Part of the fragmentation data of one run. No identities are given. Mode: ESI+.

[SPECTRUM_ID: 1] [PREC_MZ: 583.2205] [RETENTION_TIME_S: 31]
peak|m/z|RelativeIntensity %
1|120.081|3.8
2|141.052|11.2
3|166.086|5.2
4|185.043|6.0
5|300.097|2.0
6|303.105|100.0
7|304.108|13.3
8|305.109|2.6

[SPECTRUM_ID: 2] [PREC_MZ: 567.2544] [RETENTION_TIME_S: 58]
peak|m/z|RelativeIntensity %
1|146.060|8.4
2|159.092|2.9
3|188.071|100.0
4|189.074|12.1
5|205.097|30.0
6|206.100|3.9

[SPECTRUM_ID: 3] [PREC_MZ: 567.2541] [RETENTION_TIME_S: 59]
peak|m/z|RelativeIntensity %
1|146.060|9.2
2|159.092|2.8
3|188.071|100.0
4|189.074|11.1
5|205.097|29.2
6|206.100|3.5

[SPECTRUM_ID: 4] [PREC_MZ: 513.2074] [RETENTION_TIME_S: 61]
peak|m/z|RelativeIntensity %
1|144.080|3.6
2|146.061|15.5
3|159.091|3.2
4|188.071|100.0
5|189.073|13.4
6|205.098|24.3
7|206.100|2.8

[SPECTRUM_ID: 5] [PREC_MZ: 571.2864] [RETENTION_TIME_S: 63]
peak|m/z|RelativeIntensity %
1|136.059|2.1
2|146.061|6.9
3|159.091|3.8
4|188.071|100.0
5|189.073|18.3
6|205.097|27.7
7|206.100|4.2

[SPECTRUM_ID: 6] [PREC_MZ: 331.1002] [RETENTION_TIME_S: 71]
peak|m/z|RelativeIntensity %
1|105.033|19.7
2|149.059|36.4
3|151.108|6.9
4|153.056|7.9
5|158.999|8.2
6|171.064|12.1
7|177.007|9.3
8|177.053|11.3
9|219.014|9.5
10|245.095|8.9
11|271.045|10.2
12|279.071|9.2
13|287.111|36.7
14|331.099|100.0

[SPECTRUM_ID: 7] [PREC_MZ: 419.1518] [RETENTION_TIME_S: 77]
peak|m/z|RelativeIntensity %
1|121.062|6.7
2|127.040|4.6
3|275.112|8.4
4|345.117|9.6
5|357.153|23.0
6|358.156|6.4
7|359.132|9.1
8|417.148|11.7
9|419.154|100.0

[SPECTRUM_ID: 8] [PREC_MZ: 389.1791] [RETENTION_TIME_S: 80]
peak|m/z|RelativeIntensity %
1|140.066|3.0
2|145.028|10.5
3|146.034|2.5
4|147.045|1.8
5|149.057|1.9
6|153.057|2.7
7|177.005|2.4
8|177.056|25.4
9|178.057|3.6
10|183.067|2.3
11|219.020|1.9
12|227.129|2.0
13|387.163|10.1
14|389.179|100.0

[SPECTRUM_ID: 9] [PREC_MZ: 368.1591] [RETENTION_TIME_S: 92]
peak|m/z|RelativeIntensity %
1|112.990|19.4
2|147.029|51.5
3|156.035|100.0
4|175.040|46.0
5|194.070|19.3
6|206.082|81.6
7|207.066|31.4
8|219.021|25.8
9|219.054|28.2
10|237.027|39.9
11|259.080|35.2
12|275.045|20.6
13|293.051|29.0
14|353.163|24.5

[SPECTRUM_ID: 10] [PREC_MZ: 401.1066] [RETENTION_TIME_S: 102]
peak|m/z|RelativeIntensity %
1|145.028|17.6
2|149.062|8.3
3|177.055|69.3
4|178.058|9.6
5|195.101|4.9
6|237.032|4.7
7|239.089|5.7
8|241.105|8.8
9|315.105|32.3
10|357.114|90.1
11|358.118|13.2
12|359.121|4.5
13|401.104|100.0

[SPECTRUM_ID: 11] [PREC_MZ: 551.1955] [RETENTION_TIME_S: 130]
peak|m/z|RelativeIntensity %
1|207.065|2.7
2|327.140|9.2
3|389.142|100.0
4|390.143|18.0
5|391.143|2.3
6|423.153|3.1
7|551.195|23.6

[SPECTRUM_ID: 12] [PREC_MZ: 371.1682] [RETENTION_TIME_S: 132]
peak|m/z|RelativeIntensity %
1|147.045|40.8
2|167.073|16.7
3|177.005|8.9
4|193.121|16.5
5|194.020|12.6
6|195.137|20.9
7|201.038|40.0
8|203.052|40.5
9|209.045|27.9
10|209.081|7.4
11|369.152|6.1
12|371.167|100.0

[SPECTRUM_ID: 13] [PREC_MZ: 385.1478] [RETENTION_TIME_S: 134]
peak|m/z|RelativeIntensity %
1|151.112|46.1
2|207.062|55.2
3|223.094|57.0
4|227.128|39.8
5|385.143|100.0

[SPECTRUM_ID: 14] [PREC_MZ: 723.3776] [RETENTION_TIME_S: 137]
peak|m/z|RelativeIntensity %
1|153.127|2.1
2|195.134|3.1
3|201.037|4.1
4|285.109|2.1
5|371.168|10.4
6|373.183|100.0
7|374.188|19.0
8|375.190|3.3

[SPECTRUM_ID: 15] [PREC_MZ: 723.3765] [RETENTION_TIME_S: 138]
peak|m/z|RelativeIntensity %
1|153.128|3.3
2|195.079|2.2
3|195.136|3.6
4|201.038|5.0
5|371.167|10.5
6|373.183|100.0
7|374.187|19.8
8|375.189|3.6

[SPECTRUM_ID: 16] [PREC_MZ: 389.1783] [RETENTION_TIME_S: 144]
peak|m/z|RelativeIntensity %
1|97.031|1.5
2|119.049|5.2
3|127.039|1.3
4|147.044|9.9
5|175.039|23.3
6|176.044|2.8
7|207.066|17.0
8|208.070|2.7
9|225.110|6.1
10|237.025|1.4
11|343.134|3.8
12|387.130|3.1
13|387.164|4.6
14|389.178|100.0

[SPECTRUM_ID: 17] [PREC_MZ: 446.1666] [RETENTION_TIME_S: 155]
peak|m/z|RelativeIntensity %
1|106.048|16.3
2|121.065|5.9
3|137.059|100.0
4|138.062|8.8
5|151.042|6.8
6|179.072|11.1
7|223.096|6.6
8|246.116|4.9
9|263.093|9.1
10|264.125|4.4
11|284.111|10.6
12|286.102|4.7
13|329.086|4.5
14|444.221|8.5

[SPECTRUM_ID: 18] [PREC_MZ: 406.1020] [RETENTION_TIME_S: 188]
peak|m/z|RelativeIntensity %
1|119.049|5.6
2|147.044|12.3
3|175.039|34.3
4|185.041|5.1
5|191.072|5.4
6|192.042|3.7
7|207.066|100.0
8|208.068|13.1
9|219.016|9.3
10|225.076|15.8
11|237.028|11.7
12|247.056|6.0
13|317.054|10.0
14|403.196|3.5

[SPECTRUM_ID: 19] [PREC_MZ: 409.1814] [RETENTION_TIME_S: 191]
peak|m/z|RelativeIntensity %
1|127.039|4.6
2|162.055|4.6
3|174.055|27.5
4|175.056|5.7
5|186.055|7.9
6|228.062|3.7
7|228.102|73.6
8|229.104|16.2
9|230.109|2.9
10|245.080|6.1
11|246.112|30.1
12|247.115|6.7
13|323.114|3.6
14|409.184|100.0

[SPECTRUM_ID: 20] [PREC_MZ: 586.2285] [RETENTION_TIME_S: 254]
peak|m/z|RelativeIntensity %
1|174.091|3.3
2|175.039|12.2
3|200.108|2.5
4|207.065|35.7
5|208.068|4.3
6|218.118|38.9
7|219.119|5.1
8|238.107|3.5
9|336.144|3.5
10|380.170|100.0
11|381.174|22.2
12|382.175|3.7
13|418.172|6.0
14|586.228|17.2

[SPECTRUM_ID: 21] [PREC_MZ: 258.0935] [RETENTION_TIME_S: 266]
peak|m/z|RelativeIntensity %
1|84.960|31.8
2|98.974|56.1
3|107.088|33.6
4|131.053|26.2
5|158.993|29.9
6|171.035|43.3
7|189.055|49.8
8|195.022|23.7
9|199.029|26.2
10|216.065|49.8
11|217.041|41.1
12|219.021|26.2
13|243.023|25.2
14|243.052|100.0

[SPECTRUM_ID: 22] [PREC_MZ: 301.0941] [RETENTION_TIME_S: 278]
peak|m/z|RelativeIntensity %
1|158.998|5.0
2|159.044|4.3
3|160.014|7.6
4|175.039|53.2
5|176.043|4.2
6|187.040|5.5
7|188.010|21.0
8|201.015|6.1
9|203.034|60.4
10|204.037|4.2
11|216.039|5.7
12|229.049|5.2
13|231.029|100.0
14|232.032|11.2

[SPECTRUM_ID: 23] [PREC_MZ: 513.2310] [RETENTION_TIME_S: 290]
peak|m/z|RelativeIntensity %
1|137.057|3.9
2|179.069|6.3
3|193.048|3.1
4|207.066|3.4
5|221.085|2.5
6|254.024|2.5
7|353.106|2.7
8|391.105|6.6
9|397.183|2.9
10|439.197|11.6
11|440.196|2.3
12|513.230|100.0

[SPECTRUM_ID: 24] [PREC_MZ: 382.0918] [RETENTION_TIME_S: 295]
peak|m/z|RelativeIntensity %
1|98.975|42.2
2|110.975|45.7
3|128.987|40.3
4|143.000|36.1
5|158.996|54.4
6|161.013|63.3
7|219.017|58.6
8|237.029|42.2
9|241.035|47.8
10|250.043|45.5
11|286.072|86.2
12|346.069|54.5
13|361.089|100.0
14|371.072|45.1

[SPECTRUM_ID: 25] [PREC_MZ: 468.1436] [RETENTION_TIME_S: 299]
peak|m/z|RelativeIntensity %
1|99.045|4.3
2|109.026|4.9
3|127.036|4.7
4|268.172|7.2
5|286.180|27.1
6|287.182|6.2
7|304.188|8.7
8|309.078|9.8
9|436.116|18.9
10|437.119|4.7
11|451.144|16.4
12|452.142|6.0
13|453.151|5.7
14|468.143|100.0

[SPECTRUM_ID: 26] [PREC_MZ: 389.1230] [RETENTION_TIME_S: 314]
peak|m/z|RelativeIntensity %
1|299.090|7.9
2|313.070|12.4
3|316.054|10.1
4|327.091|12.8
5|331.081|19.9
6|339.083|8.5
7|340.055|8.4
8|355.083|43.0
9|356.088|18.5
10|359.077|100.0
11|360.080|16.6
12|373.091|50.2
13|374.101|19.8
14|389.126|58.9

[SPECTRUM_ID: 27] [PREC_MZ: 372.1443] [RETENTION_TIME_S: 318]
peak|m/z|RelativeIntensity %
1|238.996|46.2
2|254.018|100.0
3|255.025|21.1
4|257.005|23.8
5|272.029|15.9
6|287.076|14.1
7|298.069|22.1
8|299.078|17.2
9|322.109|31.4
10|324.086|25.1
11|339.086|12.8
12|354.135|14.4
13|366.676|23.0
14|372.140|93.6

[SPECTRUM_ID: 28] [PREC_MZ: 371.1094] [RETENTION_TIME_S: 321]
peak|m/z|RelativeIntensity %
1|271.053|7.7
2|286.071|43.9
3|287.073|10.5
4|299.056|46.1
5|301.093|16.1
6|314.078|23.2
7|317.065|100.0
8|327.050|25.2
9|340.214|10.0
10|341.215|13.0
11|342.073|66.8
12|345.061|21.8
13|360.084|39.7
14|371.108|9.3

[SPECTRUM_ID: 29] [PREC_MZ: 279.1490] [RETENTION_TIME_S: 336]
peak|m/z|RelativeIntensity %
1|105.033|7.5
2|117.070|3.7
3|121.063|3.6
4|133.065|4.7
5|137.059|9.8
6|143.073|3.8
7|144.080|71.3
8|145.083|5.5
9|149.059|13.6
10|178.026|3.6
11|192.038|3.6
12|193.049|100.0
13|194.054|9.9
14|277.106|12.4

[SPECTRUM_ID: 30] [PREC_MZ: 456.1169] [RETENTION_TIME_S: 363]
peak|m/z|RelativeIntensity %
1|328.034|5.6
2|337.043|4.4
3|343.056|4.9
4|389.085|12.4
5|403.067|8.0
6|404.110|4.5
7|408.060|3.9
8|417.066|100.0
9|418.072|4.5
10|419.131|14.2
11|425.075|8.4
12|426.068|13.6
13|432.089|7.5
14|441.093|6.5

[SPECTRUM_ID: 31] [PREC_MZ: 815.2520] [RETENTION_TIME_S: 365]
peak|m/z|RelativeIntensity %
1|263.052|8.2
2|382.101|2.2
3|395.111|14.6
4|396.112|3.4
5|397.126|43.3
6|398.130|9.6
7|411.069|4.6
8|426.090|8.9
9|441.116|100.0
10|442.118|23.3
11|443.123|3.6

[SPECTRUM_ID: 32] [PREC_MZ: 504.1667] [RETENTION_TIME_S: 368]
peak|m/z|RelativeIntensity %
1|182.099|9.5
2|200.108|42.7
3|201.111|12.0
4|244.062|19.3
5|272.055|100.0
6|273.061|25.8
7|274.065|5.6
8|286.069|9.4
9|300.087|11.6
10|467.094|6.7
11|483.272|9.5
12|486.153|20.6
13|487.160|8.5
14|504.168|59.0

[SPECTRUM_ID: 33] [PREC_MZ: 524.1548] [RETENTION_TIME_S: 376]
peak|m/z|RelativeIntensity %
1|244.060|18.3
2|245.069|3.8
3|272.055|100.0
4|273.057|16.2
5|274.065|5.5
6|401.067|3.8
7|457.052|5.1
8|464.133|16.9
9|465.138|7.7
10|475.056|24.9
11|476.053|4.8
12|490.074|6.9
13|505.095|3.8
14|524.160|16.5

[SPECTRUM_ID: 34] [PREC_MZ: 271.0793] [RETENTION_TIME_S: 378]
peak|m/z|RelativeIntensity %
1|129.034|2.5
2|131.050|5.9
3|147.044|61.2
4|148.049|4.7
5|157.028|6.5
6|159.044|4.1
7|175.039|19.0
8|185.023|6.0
9|190.023|2.9
10|203.034|100.0
11|204.037|11.9
12|218.016|4.4
13|233.038|11.6
14|242.046|4.6

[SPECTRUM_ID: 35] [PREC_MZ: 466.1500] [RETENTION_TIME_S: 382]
peak|m/z|RelativeIntensity %
1|137.133|2.4
2|244.061|22.5
3|245.063|3.2
4|272.055|100.0
5|273.058|25.7
6|274.070|9.4
7|298.071|2.8
8|466.150|29.3

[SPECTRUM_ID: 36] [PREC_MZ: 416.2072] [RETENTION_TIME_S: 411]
peak|m/z|RelativeIntensity %
1|133.065|95.0
2|134.070|10.2
3|161.024|10.0
4|173.025|15.0
5|189.020|10.5
6|201.018|64.8
7|202.020|11.2
8|217.013|100.0
9|218.019|18.6
10|219.028|71.4
11|220.032|13.2
12|285.077|18.1
13|389.087|34.2
14|404.113|9.2

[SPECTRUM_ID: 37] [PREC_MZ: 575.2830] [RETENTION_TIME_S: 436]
peak|m/z|RelativeIntensity %
1|133.085|0.9
2|142.938|0.8
3|203.033|2.9
4|217.050|1.4
5|231.028|1.5
6|269.086|2.1
7|288.088|1.6
8|455.335|5.7
9|456.339|1.5
10|493.302|0.8
11|495.328|2.4
12|496.424|1.4
13|573.256|1.0
14|575.284|100.0

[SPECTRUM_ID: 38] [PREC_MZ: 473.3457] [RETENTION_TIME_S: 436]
peak|m/z|RelativeIntensity %
1|390.313|4.1
2|473.345|100.0

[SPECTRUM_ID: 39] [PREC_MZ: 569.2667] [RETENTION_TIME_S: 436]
peak|m/z|RelativeIntensity %
1|207.059|5.5
2|233.070|6.9
3|251.080|12.8
4|277.096|8.7
5|286.071|4.5
6|288.085|5.2
7|375.241|4.7
8|419.270|4.8
9|445.286|12.5
10|446.284|4.5
11|489.312|53.6
12|490.315|12.2
13|491.311|4.5
14|569.268|100.0

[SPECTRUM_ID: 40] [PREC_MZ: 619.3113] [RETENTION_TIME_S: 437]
peak|m/z|RelativeIntensity %
1|203.033|4.3
2|231.029|7.7
3|233.045|5.4
4|269.081|2.5
5|393.971|4.5
6|413.977|2.9
7|415.973|3.9
8|455.987|4.2
9|475.995|4.5
10|477.989|10.1
11|499.361|4.0
12|540.006|25.3
13|558.016|8.2
14|619.310|100.0

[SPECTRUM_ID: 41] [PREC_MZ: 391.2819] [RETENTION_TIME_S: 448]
peak|m/z|RelativeIntensity %
1|231.135|6.0
2|298.039|4.9
3|313.071|8.9
4|316.057|7.4
5|331.081|24.2
6|332.081|3.6
7|341.063|9.2
8|356.086|7.0
9|359.025|4.2
10|359.076|100.0
11|360.078|23.3
12|374.098|10.3
13|389.123|22.5
14|391.280|47.1

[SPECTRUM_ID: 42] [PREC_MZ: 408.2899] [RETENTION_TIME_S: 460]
peak|m/z|RelativeIntensity %
1|147.116|5.7
2|150.093|100.0
3|151.096|15.8
4|381.062|5.1

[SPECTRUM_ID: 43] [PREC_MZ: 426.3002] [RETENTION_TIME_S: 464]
peak|m/z|RelativeIntensity %
1|89.060|5.0
2|133.098|5.8
3|142.938|16.3
4|150.091|100.0
5|151.097|12.9
6|317.182|7.0
7|324.323|36.8
8|325.329|10.9
9|335.188|14.2
10|348.267|5.3
11|408.299|8.4

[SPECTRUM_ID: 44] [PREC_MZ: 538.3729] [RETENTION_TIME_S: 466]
peak|m/z|RelativeIntensity %
1|81.070|45.2
2|133.085|35.9
3|135.046|73.7
4|231.139|51.2
5|240.194|49.8
6|409.329|52.1
7|427.347|100.0
8|501.388|59.9
9|538.374|78.3

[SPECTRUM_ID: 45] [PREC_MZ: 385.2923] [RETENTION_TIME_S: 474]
peak|m/z|RelativeIntensity %
1|331.080|2.0
2|359.075|10.9
3|374.099|2.5
4|385.293|100.0

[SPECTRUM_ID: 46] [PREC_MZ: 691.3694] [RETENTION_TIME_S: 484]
peak|m/z|RelativeIntensity %
1|133.088|1.1
2|509.257|0.7
3|571.414|2.2
4|571.464|0.6
5|589.437|0.8
6|590.435|0.9
7|591.438|1.2
8|688.430|0.7
9|691.367|100.0

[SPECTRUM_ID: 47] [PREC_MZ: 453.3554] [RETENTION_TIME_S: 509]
peak|m/z|RelativeIntensity %
1|149.022|5.0
2|453.355|100.0

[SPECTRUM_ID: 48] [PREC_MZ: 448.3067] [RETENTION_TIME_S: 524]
peak|m/z|RelativeIntensity %
1|137.132|20.0
2|140.033|3.9
3|155.011|3.4
4|158.045|3.5
5|192.138|3.6
6|206.152|3.6
7|232.170|3.6
8|233.175|3.5
9|236.128|9.4
10|250.180|100.0
11|251.183|16.6
12|294.171|28.5
13|295.174|8.1
14|448.307|20.3

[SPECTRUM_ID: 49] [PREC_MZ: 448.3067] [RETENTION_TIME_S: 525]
peak|m/z|RelativeIntensity %
1|137.132|25.6
2|138.136|5.5
3|158.045|3.4
4|206.115|3.5
5|206.154|5.1
6|232.170|3.5
7|234.150|3.7
8|236.128|9.6
9|237.130|3.2
10|250.180|100.0
11|251.184|23.3
12|294.171|34.1
13|295.177|7.9
14|448.306|17.5

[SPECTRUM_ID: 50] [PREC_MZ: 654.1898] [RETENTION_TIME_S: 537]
peak|m/z|RelativeIntensity %
1|494.150|7.5
2|495.152|2.4
3|496.147|3.6
4|520.132|4.3
5|521.140|3.0
6|522.144|6.3
7|523.137|2.2
8|537.170|3.0
9|594.169|100.0
10|595.173|48.8
11|596.087|2.2
12|596.168|45.2
13|597.168|15.9
14|654.191|5.7

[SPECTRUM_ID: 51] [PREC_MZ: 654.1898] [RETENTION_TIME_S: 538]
peak|m/z|RelativeIntensity %
1|280.263|4.1
2|494.152|12.7
3|495.159|4.8
4|496.146|7.0
5|520.139|4.5
6|521.133|4.6
7|594.169|100.0
8|595.176|34.1
9|596.168|40.4
10|597.169|19.3
11|615.299|6.9
12|654.181|7.8

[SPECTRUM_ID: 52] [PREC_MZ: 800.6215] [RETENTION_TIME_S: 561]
peak|m/z|RelativeIntensity %
1|184.073|37.7
2|185.075|2.6
3|195.003|7.4
4|263.236|4.2
5|306.278|4.1
6|337.295|2.1
7|366.371|2.1
8|397.367|5.6
9|411.106|3.5
10|659.598|100.0
11|660.600|53.1
12|661.603|12.2

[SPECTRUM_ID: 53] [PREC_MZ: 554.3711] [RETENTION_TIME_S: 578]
peak|m/z|RelativeIntensity %
1|144.076|5.2
2|419.132|4.5
3|551.634|5.0
4|554.369|100.0

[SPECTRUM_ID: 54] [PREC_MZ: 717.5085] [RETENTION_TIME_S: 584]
peak|m/z|RelativeIntensity %
1|109.099|5.0
2|117.094|7.8
3|239.240|9.0
4|313.273|5.9
5|389.245|5.2
6|447.290|8.4
7|505.334|5.2
8|563.383|5.0
9|575.505|38.9
10|576.515|12.6
11|577.520|100.0
12|578.523|37.9
13|579.535|9.8
14|621.417|6.5

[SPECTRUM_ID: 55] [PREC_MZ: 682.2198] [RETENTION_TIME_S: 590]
peak|m/z|RelativeIntensity %
1|494.150|12.7
2|495.158|4.7
3|496.161|4.6
4|520.132|55.4
5|521.136|24.6
6|522.130|36.0
7|523.142|8.2
8|621.189|4.5
9|622.200|100.0
10|623.203|44.1
11|624.201|33.7
12|625.204|19.6
13|649.186|5.6
14|682.220|29.4

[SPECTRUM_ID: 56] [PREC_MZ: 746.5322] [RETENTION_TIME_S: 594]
peak|m/z|RelativeIntensity %
1|95.084|5.0
2|135.116|6.0
3|184.075|5.9
4|265.254|11.1
5|308.297|10.8
6|339.291|7.7
7|389.253|8.8
8|447.291|9.5
9|579.536|20.8
10|602.526|19.3
11|603.535|100.0
12|604.538|41.8
13|605.547|44.7
14|606.554|18.2

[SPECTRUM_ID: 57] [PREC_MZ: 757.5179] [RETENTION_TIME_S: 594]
peak|m/z|RelativeIntensity %
1|184.073|99.7
2|185.074|2.6
3|186.125|3.0
4|277.181|8.0
5|389.246|3.5
6|447.295|3.2
7|563.382|2.6
8|615.462|6.1
9|621.416|2.6
10|629.440|17.6
11|630.436|4.8
12|633.419|2.3
13|755.445|17.2
14|757.520|100.0

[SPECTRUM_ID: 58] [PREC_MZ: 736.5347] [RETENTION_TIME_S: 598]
peak|m/z|RelativeIntensity %
1|117.089|1.6
2|137.058|2.5
3|184.073|2.4
4|249.189|1.7
5|277.179|7.6
6|482.314|1.2
7|589.444|3.9
8|590.452|4.0
9|599.500|1.3
10|601.534|1.3
11|611.430|2.0
12|612.436|1.5
13|736.534|100.0

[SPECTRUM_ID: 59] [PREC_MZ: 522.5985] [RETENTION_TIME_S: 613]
peak|m/z|RelativeIntensity %
1|381.332|2.4
2|522.599|100.0

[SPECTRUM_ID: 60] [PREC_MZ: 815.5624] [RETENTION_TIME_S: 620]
peak|m/z|RelativeIntensity %
1|184.073|100.0
2|185.077|6.3
3|815.559|38.2

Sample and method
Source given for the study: food metagenome
MS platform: maXis
Sample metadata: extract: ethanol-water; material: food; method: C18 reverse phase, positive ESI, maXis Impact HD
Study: GFOP - Food - Plate1-26;28
Tags: Food, Global FoodOmics, GFOP, Beverage
MassIVE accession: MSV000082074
